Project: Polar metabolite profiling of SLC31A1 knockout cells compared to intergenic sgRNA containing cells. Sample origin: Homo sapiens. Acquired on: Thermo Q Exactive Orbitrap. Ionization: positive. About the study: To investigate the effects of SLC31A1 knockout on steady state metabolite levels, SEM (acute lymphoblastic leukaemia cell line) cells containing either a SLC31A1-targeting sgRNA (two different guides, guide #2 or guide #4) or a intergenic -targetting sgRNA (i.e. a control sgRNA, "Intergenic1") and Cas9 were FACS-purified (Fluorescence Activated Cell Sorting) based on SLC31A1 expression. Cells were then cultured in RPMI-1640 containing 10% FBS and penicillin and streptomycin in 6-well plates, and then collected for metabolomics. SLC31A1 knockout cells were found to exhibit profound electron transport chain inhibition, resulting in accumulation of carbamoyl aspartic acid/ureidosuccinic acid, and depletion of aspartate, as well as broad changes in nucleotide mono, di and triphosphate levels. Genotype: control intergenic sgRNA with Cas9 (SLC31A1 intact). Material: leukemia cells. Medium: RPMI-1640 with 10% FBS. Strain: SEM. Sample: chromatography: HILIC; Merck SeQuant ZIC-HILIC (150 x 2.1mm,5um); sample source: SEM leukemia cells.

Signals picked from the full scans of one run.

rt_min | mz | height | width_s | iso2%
14.30 | 197.101 | 3.1e5 | 18 | -
14.30 | 277.199 | 3.0e5 | 389 | -
14.32 | 130.098 | 1.9e6 | 16 | -
14.32 | 70.065 | 5.4e5 | 20 | -
14.34 | 176.116 | 1.9e6 | 21 | -
14.34 | 175.179 | 3.9e5 | 24 | -
14.34 | 75.075 | 2.8e5 | 16 | -
14.34 | 157.108 | 2.6e5 | 19 | -
14.36 | 167.104 | 7.6e5 | 19 | -
14.37 | 184.130 | 8.5e5 | 21 | -
14.37 | 138.105 | 8.0e5 | 22 | -
14.37 | 228.196 | 4.6e5 | 463 | -
14.41 | 185.134 | 3.8e5 | 19 | -
14.47 | 114.074 | 4.0e5 | 56 | -
14.53 | 112.087 | 2.8e5 | 68 | -
14.57 | 83.060 | 1.1e6 | 55 | -
14.77 | 189.135 | 6.1e5 | 18 | -
14.87 | 102.055 | 1.4e6 | 193 | -
15.13 | 146.165 | 6.5e5 | 95 | -
15.15 | 205.082 | 6.9e5 | 27 | -
15.23 | 180.087 | 1.9e6 | 7 | -
15.33 | 180.087 | 1.9e6 | 6 | -
15.50 | 284.870 | 2.2e5 | 23 | -
15.52 | 166.071 | 1.5e6 | 117 | -
15.54 | 257.933 | 1.7e6 | 19 | -
15.56 | 337.899 | 1.3e6 | 15 | -
15.56 | 262.888 | 6.1e5 | 19 | -
15.60 | 342.854 | 3.3e5 | 15 | -
15.72 | 212.087 | 2.8e5 | 191 | -
16.06 | 161.096 | 2.4e5 | 389 | -
16.28 | 172.133 | 1.3e6 | 396 | -
16.34 | 327.008 | 3.2e5 | 490 | -
16.66 | 117.066 | 3.1e5 | 37 | -
16.78 | 351.937 | 2.2e5 | 109 | -
16.82 | 172.133 | 1.2e6 | 35 | -
16.82 | 147.076 | 9.7e5 | 30 | -
16.92 | 261.121 | 4.8e5 | 121 | -
16.96 | 177.087 | 3.4e5 | 41 | -
16.98 | 83.060 | 7.3e5 | 150 | -
17.20 | 172.133 | 1.2e6 | 22 | -
17.20 | 72.081 | 6.2e5 | 197 | -
17.44 | 193.095 | 3.1e5 | 46 | -
17.54 | 105.066 | 3.2e5 | 28 | -
17.58 | 250.051 | 8.4e5 | 119 | -
17.60 | 172.133 | 1.1e6 | 6 | -
17.60 | 89.107 | 3.9e5 | 74 | -
17.60 | 374.903 | 3.2e5 | 57 | 11
17.64 | 143.040 | 5.5e5 | 143 | -
17.70 | 135.076 | 3.9e5 | 28 | -
17.76 | 171.113 | 2.2e6 | 14 | -
17.84 | 316.188 | 4.2e5 | 24 | -
17.86 | 194.115 | 5.7e5 | 19 | -
17.88 | 166.975 | 3.5e5 | 30 | -
17.96 | 128.946 | 1.1e6 | 17 | -
17.96 | 128.944 | 5.7e5 | 16 | -
17.98 | 128.914 | 1.6e6 | 8 | -
18.00 | 855.763 | 3.8e5 | 16 | -
18.00 | 812.302 | 3.3e5 | 13 | -
18.02 | 354.895 | 1.6e6 | 21 | -
18.02 | 234.908 | 8.2e5 | 20 | -
18.02 | 274.898 | 7.7e5 | 18 | -
18.02 | 519.840 | 6.4e5 | 14 | -
18.02 | 583.810 | 4.9e5 | 15 | -
18.02 | 528.855 | 4.6e5 | 14 | -
18.02 | 84.963 | 3.4e5 | 15 | -
18.02 | 606.293 | 3.1e5 | 7 | -
18.02 | 862.809 | 2.9e5 | 15 | -
18.02 | 168.953 | 2.8e5 | 8 | -
18.02 | 877.744 | 2.8e5 | 6 | -
18.02 | 792.293 | 2.7e5 | 6 | -
18.02 | 848.717 | 2.7e5 | 17 | -
18.02 | 527.886 | 2.4e5 | 15 | -
18.02 | 678.812 | 2.3e5 | 17 | -
18.02 | 358.880 | 2.2e5 | 5 | -
18.04 | 698.764 | 1.3e6 | 17 | -
18.04 | 128.991 | 1.3e6 | 15 | -
18.04 | 128.961 | 7.1e5 | 22 | -
18.04 | 959.754 | 6.0e5 | 13 | -
18.04 | 758.818 | 5.4e5 | 14 | -
18.04 | 645.810 | 4.6e5 | 17 | -
18.04 | 477.846 | 4.2e5 | 16 | -
18.04 | 946.791 | 3.6e5 | 15 | -
18.04 | 404.886 | 2.9e5 | 21 | -
18.04 | 976.664 | 2.8e5 | 10 | -
18.04 | 253.059 | 2.1e5 | 29 | -
18.06 | 822.792 | 2.2e6 | 17 | -
18.06 | 800.810 | 2.0e6 | 16 | -
18.06 | 884.792 | 1.7e6 | 17 | -
18.06 | 804.757 | 1.3e6 | 15 | -
18.06 | 968.775 | 1.3e6 | 17 | -
18.06 | 398.884 | 1.2e6 | 18 | -
18.06 | 605.792 | 1.1e6 | 15 | -
18.06 | 694.846 | 1.0e6 | 18 | -
18.06 | 634.819 | 9.7e5 | 14 | -
18.06 | 749.799 | 9.6e5 | 11 | -
18.06 | 696.819 | 9.5e5 | 17 | -
18.06 | 610.864 | 7.5e5 | 17 | -
18.06 | 603.819 | 7.1e5 | 15 | -
18.06 | 643.837 | 7.0e5 | 16 | -
18.06 | 550.838 | 6.7e5 | 15 | -
